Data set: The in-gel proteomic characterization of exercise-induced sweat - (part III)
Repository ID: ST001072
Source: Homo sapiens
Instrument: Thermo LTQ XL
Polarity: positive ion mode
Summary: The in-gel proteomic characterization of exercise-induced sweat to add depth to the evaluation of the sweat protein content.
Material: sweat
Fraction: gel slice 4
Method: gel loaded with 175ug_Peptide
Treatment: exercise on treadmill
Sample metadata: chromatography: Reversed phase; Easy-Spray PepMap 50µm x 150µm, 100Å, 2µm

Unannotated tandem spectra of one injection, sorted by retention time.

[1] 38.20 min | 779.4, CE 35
480.3[1517]
534.3[1240]
551.3[2852]
642.9[1575]
647.3[1718]
648.4[1068]
649.3[1062]
656.8[1860]
664.2[3320]
665.1[2480]
666.4[3174]
685.0[1238]
686.1[1035]
733.1[1219]
734.4[2471]
743.1[3186]
744.3[2026]
751.3[3340]
758.9[1917]
760.6[4795]
761.3[8955]
762.4[10000]

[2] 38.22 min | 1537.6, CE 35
566.4[584]
596.5[525]
648.9[498]
743.3[3108]
952.2[482]
969.6[2532]
986.6[10000]
1084.7[612]
1101.4[671]
1145.2[620]
1195.1[611]
1488.7[574]
1489.4[481]
1492.8[498]
1493.9[509]
1502.6[1296]
1503.8[883]
1507.1[955]
1507.9[900]
1518.8[1584]
1519.8[7217]
1520.8[3784]

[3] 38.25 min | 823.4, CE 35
585.3[582]
597.2[660]
668.4[547]
686.9[1685]
687.8[859]
701.0[1825]
708.7[1707]
710.5[791]
730.0[552]
761.0[1000]
763.7[627]
777.6[755]
779.1[594]
779.8[681]
785.1[602]
786.9[1819]
787.8[1013]
795.5[2220]
803.0[1005]
804.6[4866]
805.5[10000]
807.5[528]

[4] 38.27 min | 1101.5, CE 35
743.4[1444]
914.8[472]
944.5[620]
968.3[1168]
969.5[890]
978.8[1208]
986.5[10000]
987.1[560]
1004.5[593]
1036.6[539]
1054.8[750]
1055.9[520]
1056.7[507]
1064.3[683]
1065.2[839]
1067.2[811]
1073.9[497]
1080.7[682]
1082.1[1661]
1082.7[2457]
1083.5[4399]
1084.5[3533]

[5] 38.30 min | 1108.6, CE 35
465.3[1329]
627.4[2805]
644.3[4934]
763.3[1190]
823.6[1030]
840.7[907]
971.9[1207]
993.8[1148]
994.6[905]
1032.7[1162]
1046.6[920]
1063.5[1137]
1064.6[1709]
1071.8[1727]
1072.8[1384]
1073.5[941]
1078.0[1389]
1083.2[1409]
1087.7[913]
1089.6[4949]
1090.6[5825]
1091.5[10000]

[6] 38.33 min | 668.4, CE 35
304.1[1899]
373.1[873]
404.3[1643]
407.2[1301]
504.1[1787]
532.1[1223]
546.2[1293]
547.0[2041]
553.9[1962]
573.9[1219]
574.8[1016]
622.0[915]
623.1[1002]
623.9[1370]
632.0[5288]
633.3[1859]
638.1[830]
647.8[1479]
649.3[3242]
650.0[8691]
650.7[10000]
659.0[884]

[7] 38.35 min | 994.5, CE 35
530.2[555]
857.8[1021]
871.9[820]
879.9[2161]
880.7[1350]
881.6[606]
900.2[587]
947.9[586]
948.6[676]
949.9[1467]
950.7[1111]
955.1[557]
957.8[1276]
958.6[2030]
959.6[1400]
965.4[743]
966.5[1355]
974.6[779]
975.7[3218]
976.5[10000]
977.6[4377]
985.6[569]

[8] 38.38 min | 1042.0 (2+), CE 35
878.7[1970]
904.9[3572]
919.3[1591]
927.7[2737]
961.9[4653]
963.4[1907]
976.0[1552]
988.6[1832]
989.3[2146]
991.5[2252]
995.9[2323]
997.5[7090]
1020.3[2820]
1021.7[2336]
1023.0[1945]
1023.6[10000]
1024.4[5811]
1025.1[1547]
1120.6[3550]
1205.6[2991]
1420.8[2319]
1808.6[1545]

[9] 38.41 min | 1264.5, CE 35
504.0[430]
743.4[1755]
969.6[1733]
985.9[807]
986.6[10000]
1120.6[647]
1177.2[413]
1202.5[559]
1203.3[461]
1217.5[451]
1227.3[1138]
1228.3[568]
1229.4[644]
1246.0[3201]
1246.8[4290]
1247.7[1118]

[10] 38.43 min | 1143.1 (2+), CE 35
846.6[3105]
847.5[2437]
882.3[2791]
910.3[2256]
916.4[2184]
956.2[2012]
961.5[2627]
969.8[2815]
979.0[3152]
995.5[2147]
1006.6[1898]
1020.8[2015]
1028.6[2286]
1078.7[1956]
1123.2[2115]
1124.6[10000]
1125.5[5674]
1437.9[3022]
1460.9[1870]
1818.8[5889]
1819.9[4604]
1820.9[2156]

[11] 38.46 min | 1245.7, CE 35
668.5[3333]
681.9[2018]
723.1[2047]
780.2[1597]
899.5[1978]
986.3[1641]
994.5[2177]
1081.3[3018]
1122.7[2644]
1143.1[3071]
1151.7[2096]
1158.1[1888]
1181.3[2134]
1187.1[1505]
1187.8[1741]
1206.9[1444]
1209.1[2236]
1213.1[3325]
1224.3[1764]
1226.8[3843]
1227.7[10000]
1228.6[1412]

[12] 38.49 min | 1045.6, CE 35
505.5[2249]
668.4[1620]
681.2[2272]
750.5[1824]
767.5[1090]
776.4[1510]
781.4[1891]
794.4[5684]
881.4[1703]
899.4[974]
908.7[1564]
914.4[981]
930.9[1953]
991.5[1176]
1000.1[1328]
1001.4[3928]
1004.2[1282]
1008.8[1776]
1012.8[2135]
1026.7[5483]
1027.5[10000]
1028.4[1282]

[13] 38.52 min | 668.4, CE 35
304.1[596]
391.0[428]
404.3[467]
407.1[764]
435.2[438]
504.2[697]
522.3[563]
546.1[729]
547.0[1661]
554.0[969]
573.9[885]
575.0[767]
608.9[558]
621.9[496]
624.0[856]
625.0[874]
632.0[1980]
648.0[1039]
649.3[1423]
650.3[10000]

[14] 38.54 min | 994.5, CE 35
530.2[1086]
636.5[583]
857.9[1083]
871.9[812]
880.0[1768]
881.0[869]
881.8[775]
919.3[546]
920.9[594]
932.7[937]
948.2[1082]
950.4[849]
953.9[631]
957.8[1142]
959.2[1190]
959.9[625]
965.4[544]
966.5[2646]
973.8[537]
975.3[1478]
976.3[10000]
977.5[4622]

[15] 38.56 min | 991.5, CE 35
854.8[1077]
860.8[1517]
862.7[1219]
868.9[2073]
874.9[983]
876.1[1360]
876.8[3372]
877.7[2158]
878.6[6006]
892.6[1166]
897.1[1122]
927.6[2037]
946.6[2891]
947.7[2223]
954.6[3250]
955.6[1506]
956.5[1519]
963.4[4956]
971.0[1102]
973.1[10000]
973.7[4004]
974.5[5796]

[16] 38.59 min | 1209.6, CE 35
701.7[729]
1093.1[1158]
1108.6[1984]
1109.5[727]
1124.0[630]
1127.4[1198]
1146.9[1147]
1148.8[676]
1151.4[675]
1163.0[824]
1165.0[1565]
1165.8[1957]
1170.9[638]
1172.8[858]
1173.8[1261]
1174.5[950]
1181.6[2358]
1187.0[688]
1188.3[804]
1190.8[3911]
1191.5[10000]
1192.5[4172]

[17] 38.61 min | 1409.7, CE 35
505.4[2549]
506.6[1747]
668.3[6274]
678.4[1747]
723.6[2515]
863.3[2435]
886.3[1532]
931.7[1810]
949.3[1974]
1045.0[3445]
1062.3[2250]
1113.8[1605]
1139.2[1726]
1158.8[2206]
1226.2[1681]
1364.4[2162]
1365.1[2043]
1365.9[2325]
1372.6[3687]
1390.5[10000]
1391.2[3416]
1391.8[8853]

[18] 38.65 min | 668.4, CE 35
234.1[563]
304.1[495]
404.2[624]
407.2[744]
532.0[565]
546.0[619]
546.9[1725]
547.9[519]
574.0[926]
575.0[807]
621.7[670]
624.0[1455]
625.1[615]
630.1[595]
632.1[1958]
633.3[695]
639.7[548]
648.0[960]
649.3[1666]
650.2[10000]
651.3[1014]
659.7[612]

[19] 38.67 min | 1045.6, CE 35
505.4[1038]
631.2[681]
636.4[731]
663.4[796]
668.5[2330]
681.3[1210]
750.4[1178]
781.5[1159]
794.4[3003]
863.3[753]
908.9[946]
930.9[1277]
932.2[1403]
1001.3[2104]
1008.8[1624]
1009.8[718]
1012.6[1365]
1013.3[1219]
1024.4[878]
1026.4[1698]
1027.3[10000]
1028.4[901]

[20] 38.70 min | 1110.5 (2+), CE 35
668.4[2142]
710.7[1112]
781.5[1093]
802.5[1069]
811.7[10000]
990.2[1342]
1045.5[1456]
1091.6[1827]
1092.6[3452]
1174.6[1365]
1257.5[1343]
1275.6[1874]
1438.6[2964]
1439.7[1638]
1523.8[1616]
1551.7[5723]
1552.7[3469]
1714.7[2773]
1715.8[1875]
1815.9[1115]
1985.8[1713]
1986.9[1278]

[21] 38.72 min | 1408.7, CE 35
505.2[2466]
616.3[1361]
668.5[2905]
781.6[1449]
844.7[1578]
1026.4[1283]
1046.0[1292]
1158.5[1321]
1207.7[1313]
1263.0[1250]
1293.4[1630]
1307.0[2006]
1311.0[1243]
1331.2[1514]
1346.7[2357]
1365.1[2202]
1372.1[2113]
1372.7[1315]
1378.0[3191]
1384.7[1714]
1390.6[10000]
1391.2[2072]

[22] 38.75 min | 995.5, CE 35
530.4[729]
841.0[685]
858.8[903]
863.3[987]
881.0[1483]
881.8[649]
882.6[660]
933.6[767]
949.1[1718]
950.5[1974]
951.3[1525]
956.8[702]
958.5[2477]
959.4[1737]
960.1[974]
960.8[731]
966.5[1689]
967.5[1771]
974.9[920]
976.6[7295]
977.5[10000]
978.6[3030]

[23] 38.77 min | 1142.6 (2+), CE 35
882.1[1388]
892.4[1416]
956.5[1573]
1003.8[2419]
1019.8[2554]
1060.4[2074]
1070.3[1332]
1077.8[1698]
1080.1[1853]
1098.5[2356]
1105.5[2026]
1111.0[7524]
1115.1[3330]
1117.9[1932]
1120.0[4810]
1123.1[2478]
1123.8[10000]
1124.6[2405]
1346.9[1511]
1437.7[1497]
1818.9[2003]
1819.8[2856]

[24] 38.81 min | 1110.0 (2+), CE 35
629.5[1247]
668.3[2659]
811.8[10000]
974.6[1223]
1045.6[1248]
1088.4[1360]
1091.5[2041]
1092.1[2010]
1092.8[3093]
1174.6[1796]
1257.7[1373]
1275.5[1774]
1438.6[2673]
1439.6[2097]
1523.6[1247]
1551.7[5322]
1552.7[3518]
1714.7[2703]
1715.7[1533]
1816.8[1216]
1985.8[1613]
1986.6[1608]

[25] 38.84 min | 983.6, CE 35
342.0[901]
359.3[725]
396.6[994]
397.2[3577]
468.1[2612]
488.3[1115]
496.2[10000]
587.5[778]
625.3[9932]
738.2[5493]
847.0[793]
860.5[958]
868.8[1823]
919.6[1092]
938.6[795]
947.0[1887]
952.5[903]
955.3[707]
962.9[1143]
964.2[1443]
964.9[3625]
965.6[4109]

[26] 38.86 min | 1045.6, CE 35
404.4[1025]
505.3[1483]
668.2[1960]
681.4[2240]
699.3[989]
776.3[1439]
781.4[1318]
794.4[1722]
863.5[948]
908.7[1317]
923.0[1487]
931.0[2094]
971.1[1377]
998.8[1389]
1001.6[2330]
1008.1[930]
1009.0[2435]
1009.7[1218]
1013.1[1225]
1024.7[1323]
1026.7[7573]
1027.5[10000]

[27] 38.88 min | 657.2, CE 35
204.1[1224]
274.1[1248]
291.9[854]
366.2[3040]
521.0[859]
535.0[1136]
537.0[1653]
542.8[1126]
562.4[973]
563.1[2172]
585.1[735]
595.3[648]
611.1[782]
612.5[1899]
613.2[613]
614.1[641]
621.1[2291]
636.9[2238]
638.3[2834]
639.0[10000]
640.1[1432]
656.8[970]

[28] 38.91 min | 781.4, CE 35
505.5[696]
659.0[1084]
660.0[424]
666.9[1791]
686.9[1725]
688.0[559]
724.4[430]
734.9[514]
735.7[616]
737.0[869]
742.8[642]
745.1[2080]
751.8[563]
752.5[406]
759.8[490]
761.0[1293]
762.0[716]
763.2[10000]

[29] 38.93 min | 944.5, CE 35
505.4[1622]
668.5[2959]
693.3[2520]
762.4[987]
780.3[1965]
797.3[1120]
808.0[2632]
815.5[1031]
821.8[1478]
822.9[1268]
829.7[3467]
830.6[1681]
850.0[1627]
897.7[3203]
905.9[1183]
907.7[1678]
908.7[1772]
914.5[1109]
923.8[1595]
925.7[8159]
926.5[10000]
927.4[3083]

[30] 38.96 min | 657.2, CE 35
204.1[1081]
274.1[651]
292.2[610]
366.3[2688]
521.0[695]
534.5[684]
535.3[651]
536.5[761]
537.2[1477]
543.2[994]
562.9[2520]
564.0[880]
593.8[555]
613.1[1758]
619.0[873]
620.2[551]
621.1[2262]
622.2[646]
636.9[2128]
638.4[3262]
639.2[10000]
640.2[690]

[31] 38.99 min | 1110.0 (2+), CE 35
645.3[2844]
668.5[1934]
802.9[1948]
811.5[10000]
812.2[4692]
883.0[1785]
938.4[1769]
1045.7[2656]
1089.9[1760]
1091.6[3928]
1092.4[8452]
1093.5[1713]
1257.7[2734]
1275.6[2095]
1438.6[3701]
1439.7[2603]
1551.6[7012]
1552.7[4985]
1714.8[3228]
1716.0[1952]
1985.9[1934]
1986.9[2297]

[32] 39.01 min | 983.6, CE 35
397.1[2000]
488.3[1370]
496.1[7612]
625.4[5923]
720.4[1082]
738.3[4119]
833.4[1001]
846.9[3350]
861.1[2747]
868.9[4536]
889.2[1123]
894.9[1141]
934.5[1552]
936.9[1808]
937.7[1191]
939.2[2023]
946.9[2269]
947.9[1440]
963.3[972]
964.2[4331]
965.0[3965]
966.0[10000]

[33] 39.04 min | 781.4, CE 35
505.6[570]
644.8[1084]
646.1[446]
658.8[1355]
666.8[1393]
687.0[1129]
688.0[823]
700.8[494]
719.0[424]
735.1[990]
736.2[431]
737.1[1039]
744.9[2458]
746.0[498]
750.7[473]
751.9[424]
752.6[565]
758.9[514]
760.8[930]
762.0[695]
763.0[10000]
764.2[1412]

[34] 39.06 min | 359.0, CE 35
212.2[1599]
245.1[591]
312.6[406]
313.2[434]
315.0[1476]
317.7[912]
323.1[451]
331.2[882]
339.2[724]
340.4[2786]
341.0[10000]
342.2[2644]
358.8[1433]

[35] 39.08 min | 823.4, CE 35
686.5[1132]
687.2[976]
700.9[1334]
702.0[1442]
709.0[2832]
710.5[1091]
728.9[1439]
729.9[1647]
759.7[734]
762.6[723]
763.8[885]
776.9[1587]
779.0[2068]
779.8[1226]
784.9[1106]
786.5[2788]
787.4[3584]
795.5[4673]
802.9[3528]
804.0[1460]
804.9[10000]
805.8[8657]

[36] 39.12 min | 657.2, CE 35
204.0[1089]
274.1[716]
292.0[728]
366.2[2546]
521.2[932]
534.7[903]
536.9[1737]
543.2[682]
553.1[493]
563.1[2042]
564.2[778]
568.8[477]
613.1[1289]
614.4[487]
621.0[2228]
628.5[485]
629.5[474]
636.9[2710]
638.3[2445]
639.1[10000]
640.5[664]
647.6[519]

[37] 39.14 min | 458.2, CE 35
201.1[614]
229.0[1047]
230.1[1342]
232.9[619]
337.0[616]
343.2[782]
344.2[707]
345.2[6265]
354.9[990]
412.0[590]
413.2[1659]
414.1[1697]
415.1[4004]
416.9[766]
422.1[991]
423.1[2418]
429.5[1967]
430.2[5747]
437.9[1113]
439.2[1703]
440.0[10000]
441.0[4822]

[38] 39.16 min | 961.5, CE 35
458.1[3103]
504.3[3167]
526.2[3374]
554.2[2742]
571.5[3511]
572.3[3127]
589.1[3411]
617.4[5957]
657.1[4392]
667.1[5845]
684.3[3215]
685.3[7729]
702.3[8667]
770.2[2421]
798.4[5591]
815.3[3711]
839.0[3550]
846.7[8638]
941.3[2666]
942.9[10000]
944.0[3127]
944.6[3535]

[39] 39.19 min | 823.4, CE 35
597.2[991]
687.1[889]
700.9[2388]
702.0[836]
708.8[2295]
710.3[1097]
729.0[980]
730.0[1556]
763.8[776]
776.8[920]
777.9[993]
778.9[1582]
779.8[928]
785.0[887]
787.0[3313]
787.9[1160]
795.5[4907]
803.0[918]
803.8[970]
804.9[8262]
805.6[10000]
806.6[2144]

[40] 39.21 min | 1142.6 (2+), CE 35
890.9[2485]
910.4[4451]
938.5[6519]
947.6[6040]
956.1[2069]
970.0[3438]
1003.9[4124]
1006.0[2561]
1019.5[3191]
1029.5[2810]
1037.8[2272]
1060.6[2211]
1078.1[2102]
1097.9[2336]
1111.0[5771]
1120.2[4133]
1123.9[8721]
1124.7[10000]
1125.6[3811]
1346.9[4666]
1819.0[4324]
1819.8[6064]

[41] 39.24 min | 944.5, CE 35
505.3[1573]
570.2[1986]
666.1[1235]
668.4[2922]
693.5[2593]
770.5[1077]
780.6[2905]
787.4[1216]
807.9[1886]
821.8[2402]
829.8[2827]
849.9[1447]
883.8[1033]
897.8[1655]
899.2[1284]
900.1[1030]
907.9[3638]
908.8[1948]
923.5[1760]
925.5[3591]
926.3[10000]
927.5[2180]

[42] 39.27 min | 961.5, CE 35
458.3[2098]
504.5[2250]
554.2[2510]
570.4[1934]
572.0[3972]
589.3[3269]
617.4[6812]
657.1[2593]
667.3[4844]
684.4[3127]
685.3[7681]
702.3[8560]
770.3[2069]
798.5[2859]
815.4[2062]
839.0[2761]
846.6[9399]
924.9[3232]
940.6[2062]
942.2[2773]
943.1[9893]
944.4[10000]

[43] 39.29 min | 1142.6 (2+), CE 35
846.7[2502]
890.4[1991]
938.7[2766]
995.5[1715]
1011.0[1937]
1020.0[1967]
1027.8[2825]
1069.9[1993]
1105.8[1714]
1107.6[2368]
1111.3[2223]
1119.5[5073]
1120.7[2183]
1123.7[10000]
1124.7[5020]
1346.6[2209]
1438.0[2810]
1461.8[2396]
1608.3[1698]
1667.8[1996]
1819.0[5166]
1819.9[2402]

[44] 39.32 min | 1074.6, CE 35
617.5[5820]
639.2[3552]
667.3[2839]
770.4[2316]
797.2[2646]
798.3[6968]
815.5[5244]
846.4[6841]
911.5[2571]
928.6[2482]
937.8[4634]
952.0[3054]
1014.1[3474]
1028.0[2384]
1037.6[3599]
1038.4[2917]
1044.5[2878]
1047.6[2656]
1053.8[2896]
1055.4[8779]
1056.1[10000]
1056.9[3367]

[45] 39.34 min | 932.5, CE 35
795.2[942]
796.2[1829]
797.0[817]
809.7[1251]
817.8[1658]
837.6[767]
838.8[899]
874.5[864]
877.6[822]
887.3[967]
888.6[890]
893.8[816]
895.8[2340]
896.7[1046]
897.6[794]
902.7[1215]
910.8[1064]
911.9[1327]
912.9[1044]
914.0[10000]
914.8[3252]
915.5[1339]

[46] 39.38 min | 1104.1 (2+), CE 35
933.5[3469]
983.1[2559]
989.2[1896]
990.2[2008]
1029.8[1559]
1030.9[3501]
1038.4[2488]
1039.3[2910]
1045.5[1885]
1047.5[7461]
1048.3[1722]
1054.7[5029]
1064.7[1475]
1073.0[1914]
1077.9[2096]
1081.1[2145]
1081.8[3613]
1086.4[10000]
1087.0[6343]
1090.0[2874]
1177.7[1632]
1276.6[1689]

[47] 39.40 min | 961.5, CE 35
441.1[1354]
458.1[1203]
473.2[1722]
526.1[1588]
589.1[2976]
617.4[2649]
685.1[5078]
702.5[4534]
770.3[1224]
798.5[2576]
815.3[2094]
825.0[2324]
838.9[2629]
846.5[6636]
907.2[1725]
915.3[1257]
916.4[1240]
924.8[2104]
925.9[1327]
942.8[10000]
943.6[3469]
944.4[2751]

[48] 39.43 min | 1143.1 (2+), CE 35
846.5[557]
910.3[618]
938.5[597]
1020.8[589]
1029.3[950]
1069.4[720]
1088.3[630]
1096.6[498]
1098.0[1223]
1103.4[823]
1106.6[967]
1111.8[1758]
1113.1[701]
1115.7[2529]
1119.9[594]
1120.8[881]
1124.4[8247]
1125.2[10000]
1126.4[602]
1346.8[583]
1818.9[1027]
1820.0[927]

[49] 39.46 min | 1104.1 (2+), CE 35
933.4[1831]
974.6[1400]
983.3[1609]
989.0[1965]
990.0[1755]
1030.5[1714]
1031.4[2086]
1039.0[4553]
1039.8[3027]
1046.7[1490]
1047.9[8965]
1054.7[2688]
1055.3[2104]
1068.7[1220]
1077.9[1843]
1078.6[1215]
1081.7[5166]
1086.5[8296]
1087.3[10000]
1090.0[2494]
1090.6[2996]
1177.5[1423]

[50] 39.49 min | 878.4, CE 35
741.9[2401]
749.5[1068]
755.3[1060]
756.0[1853]
763.5[2213]
764.2[3081]
765.3[3496]
783.8[981]
831.8[1602]
832.5[944]
833.4[1875]
834.6[1097]
841.8[4302]
842.8[935]
843.5[1415]
848.6[888]
850.5[2666]
857.9[1702]
859.1[2144]
859.8[10000]
860.5[8794]
861.4[7305]

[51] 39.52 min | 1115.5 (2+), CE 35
897.7[1251]
944.2[1191]
968.6[1829]
978.9[2123]
992.8[3865]
1000.7[2607]
1029.0[1282]
1049.6[1401]
1050.7[1627]
1058.0[1860]
1068.7[1285]
1078.9[3848]
1083.2[1512]
1084.5[2003]
1092.2[2272]
1093.4[2021]
1095.6[1338]
1096.8[5586]
1097.8[10000]
1101.0[1368]
1101.6[1469]
1312.6[1193]

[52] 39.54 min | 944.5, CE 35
544.3[966]
570.3[1169]
649.0[1405]
685.6[1031]
698.5[1294]
797.3[1772]
798.4[1650]
808.0[2610]
811.8[1158]
821.9[1887]
829.8[3435]
851.0[1165]
898.3[1371]
900.3[1348]
904.0[1136]
905.6[1429]
908.0[3850]
923.4[1146]
925.0[1415]
925.9[10000]
926.7[5630]
927.5[1710]

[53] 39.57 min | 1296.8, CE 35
425.3[402]
494.2[694]
575.2[461]
593.6[426]
626.3[471]
668.7[497]
669.5[881]
686.4[1797]
785.6[875]
886.6[702]
985.7[558]
1086.8[619]
1234.8[1239]
1252.7[10000]
1260.6[643]
1266.7[517]
1278.8[9927]
1279.8[1454]

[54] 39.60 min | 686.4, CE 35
326.2[3381]
343.2[612]
361.2[5469]
397.1[886]
425.2[2365]
473.3[568]
490.3[506]
494.3[505]
512.4[746]
529.2[569]
572.2[770]
589.3[505]
591.9[598]
625.8[507]
626.5[1036]
650.2[1066]
651.3[685]
656.4[532]
666.0[652]
667.6[1575]
668.4[10000]
669.4[5845]

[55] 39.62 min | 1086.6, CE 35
361.3[764]
425.2[764]
626.3[594]
669.4[1373]
686.5[1261]
785.6[687]
1024.7[437]
1042.6[10000]
1067.7[720]
1068.7[4377]
1069.7[711]

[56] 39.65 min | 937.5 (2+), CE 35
578.3[878]
686.5[10000]
785.5[1874]
788.4[944]
886.5[6772]
889.4[797]
919.4[643]
970.5[1052]
985.6[1611]
988.4[2793]
1071.4[530]
1086.7[1946]
1089.5[935]
1152.3[1711]
1170.5[2729]
1188.5[3325]
1296.8[4893]

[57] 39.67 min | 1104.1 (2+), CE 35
981.8[1279]
989.6[2285]
998.5[1349]
1025.4[1334]
1029.8[1879]
1030.9[1613]
1038.9[4397]
1039.7[1937]
1046.3[1426]
1047.5[4937]
1048.2[4185]
1054.7[4592]
1060.2[2120]
1067.6[1678]
1078.0[1479]
1081.4[2299]
1082.2[1398]
1085.9[5967]
1086.9[10000]
1087.7[3237]
1090.1[3379]
1091.1[1652]

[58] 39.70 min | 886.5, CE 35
326.1[1593]
361.3[2198]
425.3[1538]
508.2[773]
512.3[635]
607.4[733]
626.4[1265]
668.7[823]
669.4[3186]
686.4[2505]
771.9[577]
824.4[898]
825.5[690]
842.5[10000]
850.0[986]
850.8[447]
856.3[461]
866.1[417]
867.6[1487]
868.5[6250]
869.6[1920]

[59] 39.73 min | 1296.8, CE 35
476.4[401]
494.3[684]
575.2[598]
593.4[750]
626.4[401]
669.5[933]
686.5[1698]
785.5[783]
886.5[441]
985.6[676]
1086.7[601]
1199.7[471]
1234.7[1013]
1252.8[9512]
1260.7[573]
1266.8[778]
1278.7[10000]
1279.8[1025]

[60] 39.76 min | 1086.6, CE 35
326.1[428]
361.2[745]
425.2[977]
626.5[625]
669.3[1715]
686.5[1241]
690.4[407]
785.5[731]
998.6[414]
1024.6[659]
1042.7[10000]
1068.1[2030]
1068.8[4165]
1069.8[690]
